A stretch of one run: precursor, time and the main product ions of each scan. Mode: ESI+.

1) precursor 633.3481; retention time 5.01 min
# Mass,Height
155.106,34
189.114,48
209.090,32
227.128,100
245.118,40
245.142,71
265.241,42
266.157,36
330.209,41
425.255,46
440.157,35
445.256,41
458.656,33
569.328,35
615.326,35
618.812,33
631.264,60
631.306,35

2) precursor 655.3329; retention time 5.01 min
# Mass,Height
143.108,23
179.101,25
209.122,22
221.129,24
227.122,38
253.142,24
273.185,22
327.187,23
339.185,32
339.265,22
371.177,21
391.251,24
593.326,22
641.366,22
652.368,22
653.330,22
653.362,27
655.330,100

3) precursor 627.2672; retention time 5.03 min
# Mass,Height
123.085,21
165.057,17
191.042,16
191.151,16
209.052,28
227.054,23
227.141,31
228.128,17
232.146,16
263.082,20
307.174,18
439.162,37
453.196,17
457.174,30
597.844,20
624.305,18
625.319,17
627.268,100

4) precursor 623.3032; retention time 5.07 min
# Mass,Height
92.058,9
147.051,8
189.098,11
193.161,10
209.075,14
216.096,9
227.126,10
279.121,8
310.215,9
312.172,8
324.168,8
357.166,11
415.233,11
435.202,9
513.223,9
616.895,10
621.391,12
623.302,100

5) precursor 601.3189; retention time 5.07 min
# Mass,Height
111.084,27
171.103,41
187.093,28
227.129,100
228.132,31
294.147,26
363.175,28
397.222,39
398.230,49
410.859,29
413.217,95
565.309,28
583.310,64
585.311,28
599.271,28
599.315,44
599.358,32
601.323,42

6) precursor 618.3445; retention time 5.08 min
# Mass,Height
92.073,46
127.078,44
165.093,47
227.128,88
317.135,69
333.201,71
361.247,46
397.223,50
398.230,50
415.231,55
459.154,42
529.341,42
583.312,100
583.413,42
601.324,47
615.316,62
616.288,42
616.365,54

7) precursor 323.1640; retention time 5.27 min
# Mass,Height
96.064,12
112.090,12
115.078,12
131.088,14
133.066,13
145.101,11
157.069,15
160.118,14
161.067,12
171.084,12
176.081,21
176.105,12
178.079,14
185.087,13
204.095,12
248.120,22
321.207,25
323.163,100

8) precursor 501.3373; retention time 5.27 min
# Mass,Height
135.120,30
149.101,25
153.093,22
163.073,25
169.086,22
193.120,22
200.134,22
212.099,24
228.170,23
234.128,22
255.104,28
321.149,22
371.227,23
446.311,22
453.246,29
456.245,22
474.263,24
501.338,100

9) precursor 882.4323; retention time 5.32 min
# Mass,Height
127.042,41
155.070,66
217.109,66
250.163,41
337.146,43
383.143,45
543.329,43
573.314,45
575.353,43
616.386,43
718.430,55
776.331,62
865.404,84
866.400,46
866.420,54
867.417,44
877.444,41
882.427,100

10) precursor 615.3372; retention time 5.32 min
# Mass,Height
125.098,44
157.090,26
181.122,29
183.173,100
183.198,27
224.159,27
227.126,48
227.187,27
239.126,40
409.223,49
427.233,27
439.233,24
517.342,24
579.310,60
597.322,46
601.309,26
612.344,34
613.331,26

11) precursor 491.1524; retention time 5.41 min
# Mass,Height
95.087,6
103.053,5
105.033,14
149.059,27
160.992,9
179.001,5
267.052,15
331.669,5
332.206,5
334.020,5
334.097,100
335.061,5
335.101,14
336.101,9
371.084,6
475.108,12
476.106,5
489.301,10

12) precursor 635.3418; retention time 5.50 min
# Mass,Height
83.048,18
119.084,17
123.042,15
165.093,17
171.107,15
227.133,15
227.160,17
245.143,28
265.143,17
291.238,15
401.220,16
447.226,18
475.239,22
559.348,17
571.320,32
617.376,17
633.368,28
635.340,100

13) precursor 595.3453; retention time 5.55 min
# Mass,Height
136.049,19
143.105,21
175.073,19
211.113,17
218.130,26
219.075,18
227.139,18
257.214,22
272.086,19
275.124,26
337.189,19
355.286,20
409.193,18
423.230,17
455.220,17
593.326,41
593.373,36
595.345,100

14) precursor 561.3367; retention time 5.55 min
# Mass,Height
105.068,27
109.107,24
116.065,23
125.100,38
215.213,24
267.153,27
301.145,37
311.165,25
318.175,25
346.207,29
357.222,30
371.230,23
403.253,24
419.235,24
419.258,23
558.308,29
559.321,45
561.339,100

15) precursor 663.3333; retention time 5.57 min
# Mass,Height
105.070,11
140.074,10
219.096,18
229.136,10
249.109,15
254.166,10
257.124,10
288.170,13
313.246,11
353.223,11
379.258,10
437.214,17
475.233,21
645.408,14
647.421,11
661.400,14
661.407,13
663.334,100

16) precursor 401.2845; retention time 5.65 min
# Mass,Height
110.062,19
113.062,22
163.151,22
173.115,15
181.127,23
200.103,16
211.206,19
240.169,17
257.159,15
290.246,19
294.116,27
312.123,18
326.686,18
347.239,18
365.259,18
376.193,21
399.223,20
401.286,100

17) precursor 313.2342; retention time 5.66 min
# Mass,Height
83.050,10
105.079,10
111.116,10
135.117,10
149.059,14
149.133,9
178.076,12
187.096,9
241.081,9
267.200,12
277.205,9
279.243,10
293.209,11
294.211,10
295.237,11
296.060,10
311.267,10
313.232,100

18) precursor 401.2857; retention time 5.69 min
# Mass,Height
103.039,10
109.070,10
111.080,11
127.060,12
153.125,10
163.116,16
259.140,12
263.079,12
267.093,12
267.298,12
283.151,13
317.182,12
323.157,14
329.203,10
352.241,11
354.154,11
399.188,12
401.288,100

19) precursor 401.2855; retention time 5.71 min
# Mass,Height
119.084,15
121.100,16
139.034,16
186.078,15
189.024,15
189.128,14
195.051,21
198.075,14
199.144,15
260.980,17
270.207,15
309.178,14
319.270,16
321.216,20
365.254,14
367.781,15
377.117,19
401.290,100

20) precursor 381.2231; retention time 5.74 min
# Mass,Height
159.112,11
165.103,12
177.131,11
185.140,11
187.153,9
197.117,9
209.110,9
221.113,12
227.148,11
228.073,10
283.101,11
329.254,9
335.228,13
363.243,11
379.199,10
379.264,13
379.298,11
381.224,100

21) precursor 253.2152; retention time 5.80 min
# Mass,Height
97.101,27
98.110,25
111.086,25
111.114,53
121.104,43
137.132,25
139.118,34
147.094,24
147.118,39
148.118,24
151.116,32
155.111,27
157.119,45
179.143,25
209.194,35
211.169,25
217.196,65
253.213,100

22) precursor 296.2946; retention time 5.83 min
# Mass,Height
83.053,23
95.089,17
107.089,14
133.097,14
163.149,15
181.165,20
189.065,20
189.109,10
193.159,10
196.152,14
202.163,10
203.115,12
239.239,14
243.207,15
261.174,14
277.213,37
278.211,13
296.294,100

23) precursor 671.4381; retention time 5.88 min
# Mass,Height
93.076,46
166.077,77
197.123,54
217.084,53
245.136,59
285.125,49
294.140,47
319.146,53
323.194,59
359.193,54
415.204,50
417.265,58
483.309,68
638.413,47
653.430,64
653.481,47
669.386,100
669.432,93

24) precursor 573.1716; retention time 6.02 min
# Mass,Height
150.065,4
153.093,4
158.104,4
195.139,5
222.125,4
227.127,4
228.161,4
233.085,4
234.089,4
305.140,5
381.096,4
383.258,4
417.188,4
441.235,4
451.133,5
453.202,4
571.373,4
573.173,100

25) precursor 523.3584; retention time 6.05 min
# Mass,Height
97.066,53
105.111,53
123.080,59
133.100,62
173.100,60
173.119,100
174.119,67
184.074,74
205.118,67
246.141,57
248.126,59
264.197,57
292.186,55
338.731,57
369.280,59
434.941,60
453.318,72
521.298,66

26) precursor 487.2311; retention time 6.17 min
# Mass,Height
133.067,6
133.095,6
177.111,6
187.115,5
191.012,5
213.112,6
239.151,6
246.901,6
257.245,6
269.072,6
325.252,6
347.165,5
353.214,6
368.282,5
383.269,6
407.339,14
424.161,6
487.231,100

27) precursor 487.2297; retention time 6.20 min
# Mass,Height
107.082,11
133.087,13
137.106,12
149.127,12
151.104,10
204.149,11
217.140,11
239.147,10
269.186,11
301.249,12
353.246,12
367.280,12
407.336,100
408.219,11
408.368,11
426.328,11
485.323,15
487.228,83

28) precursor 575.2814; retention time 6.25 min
# Mass,Height
85.102,7
227.124,7
239.072,6
265.104,6
283.276,8
301.198,6
317.166,6
336.265,7
341.703,7
358.243,7
413.221,8
431.245,7
435.228,6
455.329,14
495.326,7
497.275,6
557.402,7
575.283,100

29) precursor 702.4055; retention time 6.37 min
# Mass,Height
115.099,6
133.086,7
155.103,7
177.108,5
197.081,5
234.073,5
277.099,9
291.231,8
356.293,5
407.278,5
476.313,7
605.311,5
605.359,8
605.423,100
606.426,42
607.428,11
685.378,5
699.478,5

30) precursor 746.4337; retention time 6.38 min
# Mass,Height
167.115,5
223.114,5
227.115,6
263.095,6
357.200,5
397.241,7
398.222,5
403.209,5
417.172,6
459.219,6
483.370,9
484.374,6
645.528,5
649.450,100
650.455,35
651.452,11
683.367,6
707.336,5

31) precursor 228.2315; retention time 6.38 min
# Mass,Height
109.101,26
151.107,27
153.130,14
167.051,16
209.160,31
228.234,100

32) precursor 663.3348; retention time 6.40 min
# Mass,Height
133.090,6
149.137,6
213.164,6
221.140,8
239.078,7
248.069,6
347.146,5
367.205,6
378.239,5
475.239,6
483.314,5
503.350,5
543.385,15
544.383,12
631.436,7
661.384,8
661.402,8
663.335,100

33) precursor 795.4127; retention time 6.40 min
# Mass,Height
175.069,9
181.164,10
193.084,9
242.093,9
281.204,8
425.313,9
582.733,8
675.460,33
676.468,12
677.472,11
693.465,13
694.474,9
695.478,17
715.522,8
747.448,8
793.434,13
793.505,10
795.414,100

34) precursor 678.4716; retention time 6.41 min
# Mass,Height
97.105,29
133.088,31
223.057,32
309.192,39
335.186,29
337.219,34
341.194,32
346.293,29
365.132,29
407.338,29
410.677,37
442.470,29
529.277,32
583.432,46
600.473,29
601.479,35
676.419,33
678.476,100

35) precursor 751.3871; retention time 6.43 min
# Mass,Height
107.085,8
118.085,9
167.108,8
183.097,8
197.048,8
197.080,11
310.167,9
335.240,9
451.350,9
511.344,8
550.357,9
631.443,31
649.443,8
650.444,10
671.484,8
748.447,8
749.464,8
751.388,100

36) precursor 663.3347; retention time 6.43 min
# Mass,Height
151.111,12
167.109,14
173.108,12
203.067,15
203.152,12
212.235,13
223.168,12
273.174,13
299.234,14
321.174,12
363.251,12
371.169,15
399.726,14
543.383,48
545.386,12
610.059,13
661.367,12
663.336,100

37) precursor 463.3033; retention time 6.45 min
# Mass,Height
105.073,8
119.077,11
131.940,7
165.091,8
173.125,10
206.994,8
231.161,9
235.092,9
264.179,8
301.129,9
349.049,9
385.294,9
393.290,9
399.149,11
427.243,8
461.248,8
461.310,10
463.306,100

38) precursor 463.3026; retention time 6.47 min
# Mass,Height
85.100,6
98.949,5
188.059,6
230.135,6
235.138,7
267.152,8
295.121,6
321.127,6
330.238,7
337.164,10
372.245,8
376.174,7
385.300,6
440.805,6
445.285,6
460.252,6
461.289,8
463.303,100

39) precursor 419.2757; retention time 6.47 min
# Mass,Height
90.063,10
123.931,12
147.121,15
182.090,13
187.020,9
192.037,16
197.120,14
215.140,11
251.194,12
283.108,11
293.139,10
301.277,10
358.669,15
365.136,14
391.329,13
394.341,11
395.279,13
419.276,100

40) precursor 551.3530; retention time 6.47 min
# Mass,Height
89.056,13
98.099,13
101.063,36
113.136,16
133.056,14
133.083,14
180.097,15
263.160,15
283.148,16
353.240,14
362.250,15
441.202,15
470.248,14
474.313,13
536.989,15
543.692,13
548.359,17
551.355,100

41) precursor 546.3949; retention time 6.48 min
# Mass,Height
123.043,71
125.015,57
177.121,61
187.071,80
203.141,57
206.155,73
247.209,61
283.215,57
291.234,73
295.043,67
333.128,73
343.217,100
351.274,69
382.227,59
413.272,59
461.299,59
465.350,67
466.300,67

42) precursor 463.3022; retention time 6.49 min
# Mass,Height
107.085,14
115.074,15
143.105,13
177.129,14
195.090,15
211.140,13
211.206,14
223.093,17
236.104,16
267.187,17
281.218,12
284.295,12
310.212,13
421.348,13
425.367,14
461.301,21
461.351,16
463.303,100

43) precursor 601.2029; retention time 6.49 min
# Mass,Height
133.087,22
134.092,11
161.093,12
163.112,13
175.113,12
199.145,13
227.127,12
273.188,11
277.109,11
281.248,12
324.179,12
381.090,23
385.223,13
415.252,16
479.167,30
582.806,11
583.479,11
601.204,100

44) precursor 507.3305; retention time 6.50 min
# Mass,Height
87.044,12
135.094,17
161.080,15
181.079,11
181.122,15
181.194,12
193.123,13
205.172,13
217.143,12
239.177,14
263.085,13
281.228,15
309.210,13
338.233,16
429.315,16
501.511,12
505.311,17
507.330,100

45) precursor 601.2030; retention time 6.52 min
# Mass,Height
85.091,13
95.059,13
105.034,11
109.103,11
131.053,11
133.086,18
139.077,12
200.115,12
235.095,12
279.174,14
355.279,14
369.242,13
381.092,17
415.246,16
448.274,13
583.335,16
583.430,16
601.203,100

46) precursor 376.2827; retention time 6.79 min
# Mass,Height
89.061,9
91.052,15
93.066,9
94.074,9
104.073,11
113.026,11
121.103,9
123.085,15
133.085,13
175.150,12
195.082,9
195.126,13
212.125,12
269.223,10
290.253,9
291.252,16
359.250,9
376.285,100

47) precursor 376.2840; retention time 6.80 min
# Mass,Height
86.056,16
111.080,18
127.150,22
132.063,32
133.086,16
151.094,17
167.118,16
171.080,16
177.114,20
185.091,18
191.141,18
193.059,22
195.125,18
196.129,32
210.148,17
358.288,22
361.291,16
376.283,100

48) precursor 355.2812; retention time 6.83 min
# Mass,Height
97.103,18
112.119,25
113.024,14
115.086,21
117.054,35
125.104,35
167.108,14
169.155,20
231.054,23
239.235,17
335.240,17
335.415,26
338.280,14
338.368,20
339.244,20
353.221,23
353.322,17
355.279,100

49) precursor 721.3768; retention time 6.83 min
# Mass,Height
143.107,7
161.115,7
199.102,8
235.159,8
318.168,7
368.014,7
387.188,7
433.285,7
439.234,7
601.425,19
602.431,11
620.441,8
622.428,10
703.448,7
718.436,10
719.408,8
719.486,13
721.377,100

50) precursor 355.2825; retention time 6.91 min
# Mass,Height
95.090,14
97.066,12
153.128,14
155.012,12
201.161,15
259.259,15
266.163,18
267.077,16
297.270,14
315.294,14
321.177,9
331.295,11
331.328,13
339.274,16
353.191,20
353.296,12
355.277,100

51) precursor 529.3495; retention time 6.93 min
# Mass,Height
131.083,32
137.134,30
146.091,40
176.116,42
185.143,30
209.127,32
218.201,30
237.146,33
243.145,42
243.182,33
303.241,33
327.207,43
345.261,39
451.322,36
485.186,31
510.407,35
527.351,32
529.350,100

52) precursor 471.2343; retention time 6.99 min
# Mass,Height
109.105,3
137.137,3
140.114,4
142.940,6
160.948,6
170.022,3
177.129,4
189.166,3
195.124,4
231.145,3
236.159,3
311.251,3
371.286,3
391.277,3
451.340,3
458.685,3
469.314,5
471.237,100

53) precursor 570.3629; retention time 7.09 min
# Mass,Height
106.051,24
117.963,24
163.119,24
181.125,26
213.223,21
269.207,21
272.126,21
327.223,23
372.391,19
429.275,27
447.247,20
461.766,21
491.277,24
523.284,25
525.295,20
567.357,19
567.886,32
570.365,100

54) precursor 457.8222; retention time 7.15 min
# Mass,Height
85.100,61
89.058,48
133.085,100
141.165,45
177.111,69
188.104,51
197.227,44
242.251,40
276.156,47
284.175,47
333.184,46
340.210,50
351.199,86
375.204,41
419.228,63
437.229,40
449.308,42
449.807,41

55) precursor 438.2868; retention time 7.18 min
# Mass,Height
85.104,18
89.061,16
97.097,14
105.062,17
106.053,11
117.020,14
159.115,11
163.149,11
171.140,13
191.196,12
221.197,13
269.232,12
329.684,13
393.213,15
418.369,12
422.252,12
427.798,15
438.286,100

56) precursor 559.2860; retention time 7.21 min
# Mass,Height
82.078,7
129.091,4
145.123,4
230.108,4
237.062,5
241.149,5
283.183,5
319.160,4
329.145,5
329.304,5
341.165,5
370.421,5
373.232,5
435.298,5
455.337,7
479.394,8
480.405,14
559.288,100

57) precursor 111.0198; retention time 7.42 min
# Mass,Height
94.054,16
98.014,100
100.135,38

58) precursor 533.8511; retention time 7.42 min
# Mass,Height
121.102,47
125.133,51
133.090,72
139.150,60
161.136,58
166.092,60
177.110,100
195.104,55
204.135,57
222.140,57
270.243,64
277.022,57
475.296,55
494.246,51
497.359,57
530.332,58
531.375,57
533.852,79

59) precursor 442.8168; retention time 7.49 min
# Mass,Height
89.060,74
90.063,46
97.102,39
99.121,46
117.096,44
131.067,39
133.087,68
249.059,45
254.135,52
315.242,41
329.063,40
329.183,100
329.694,60
331.168,45
333.185,41
359.277,42
434.309,48
437.236,61

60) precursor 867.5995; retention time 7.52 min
# Mass,Height
101.061,13
245.151,14
263.127,10
307.265,11
419.228,11
435.223,12
513.146,16
552.381,10
561.452,11
752.408,11
780.581,10
813.594,11
840.552,13
864.525,13
864.635,10
865.536,17
865.580,12
867.597,100

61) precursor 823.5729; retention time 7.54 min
# Mass,Height
134.096,7
155.083,7
187.096,8
241.139,7
273.260,6
305.157,7
310.836,8
314.255,6
372.932,8
454.701,8
459.350,7
485.249,8
737.531,7
738.451,8
790.477,8
816.869,8
822.030,11
823.573,100

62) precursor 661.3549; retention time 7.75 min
# Mass,Height
219.016,5
239.118,9
261.157,5
281.098,6
327.180,7
346.268,5
353.131,5
473.297,6
497.341,5
525.906,7
537.353,5
541.408,14
582.421,5
582.560,5
603.412,5
641.512,6
658.447,5
661.357,100

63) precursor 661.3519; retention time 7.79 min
# Mass,Height
117.091,7
143.100,6
195.057,7
195.115,8
239.081,10
337.274,6
345.957,6
438.283,9
537.358,7
541.409,15
542.420,12
543.404,6
544.430,11
564.845,6
614.346,7
617.554,6
655.341,7
661.357,100

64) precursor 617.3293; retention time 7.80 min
# Mass,Height
156.085,12
175.110,15
201.003,11
223.144,11
227.124,12
265.099,11
290.114,13
293.178,12
380.291,14
409.351,13
417.335,12
430.339,15
437.241,12
514.361,11
550.352,13
599.383,12
615.685,15
617.329,100

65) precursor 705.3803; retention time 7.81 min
# Mass,Height
89.058,4
113.062,4
243.129,6
261.161,6
271.236,4
281.185,5
283.109,4
326.683,5
335.295,4
531.851,5
585.432,13
586.435,8
602.425,4
604.436,14
605.451,5
658.572,4
672.329,4
705.380,100

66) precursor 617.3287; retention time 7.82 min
# Mass,Height
89.060,8
133.086,10
167.090,11
175.073,11
195.123,11
309.311,11
313.292,10
317.175,9
352.275,9
453.348,9
464.281,10
521.276,10
537.447,17
538.369,10
539.474,8
574.327,9
614.326,9
617.331,100

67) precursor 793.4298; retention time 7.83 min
# Mass,Height
85.100,7
133.086,11
180.073,7
237.090,9
239.084,9
315.128,7
325.313,6
397.174,6
444.672,8
550.336,7
600.408,8
673.481,9
691.534,7
692.262,6
692.492,12
693.494,9
783.506,9
793.434,100

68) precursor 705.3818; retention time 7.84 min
# Mass,Height
95.052,4
109.097,3
117.091,4
133.084,3
231.058,4
243.111,3
259.128,3
338.057,4
346.072,3
361.258,3
577.372,3
585.429,18
603.447,3
605.460,3
625.493,5
626.435,3
675.458,7
705.383,100

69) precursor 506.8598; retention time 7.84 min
# Mass,Height
89.073,45
97.105,100
109.066,61
126.142,57
177.110,66
210.114,54
211.207,54
309.294,46
351.207,59
377.219,68
393.199,59
427.336,75
428.351,46
438.225,46
467.338,48
481.271,55
498.359,89
498.804,59

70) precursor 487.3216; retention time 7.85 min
# Mass,Height
83.086,18
117.089,16
125.062,14
131.070,12
133.083,16
157.104,23
219.878,13
229.016,15
231.118,16
351.211,13
377.899,16
427.235,17
439.840,15
476.326,16
476.850,16
481.270,34
485.381,30
487.321,100

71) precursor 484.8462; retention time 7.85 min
# Mass,Height
97.106,100
111.117,74
161.133,44
185.191,49
193.195,53
267.155,56
289.148,43
313.240,47
351.202,66
351.722,63
405.364,53
420.257,43
421.250,44
471.307,56
476.835,60
477.479,54
477.853,47
481.279,56

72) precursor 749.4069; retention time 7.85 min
# Mass,Height
89.060,5
195.101,4
239.085,4
251.172,4
258.125,4
264.247,4
365.167,4
379.162,4
628.445,5
628.880,4
629.455,10
630.462,13
634.320,5
645.460,5
648.484,4
649.485,4
669.451,5
749.409,100

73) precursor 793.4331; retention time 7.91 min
# Mass,Height
162.136,6
209.110,4
221.138,4
265.112,5
287.137,5
490.826,6
537.404,4
558.112,5
619.391,4
638.283,5
673.483,7
674.496,8
691.523,8
694.538,5
713.543,5
789.577,4
790.527,8
793.433,100

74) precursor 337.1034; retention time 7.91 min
# Mass,Height
83.930,23
115.964,17
223.093,17
232.042,17
337.107,100

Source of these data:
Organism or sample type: Homo sapiens
Mass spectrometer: maXis
Sample: time: Week 9; material: skin swab, armpit; clinical group: healthy; method: reverse phase C18, positive ESI, Maxis Impact II
Project: Lululemon clothes study
MassIVE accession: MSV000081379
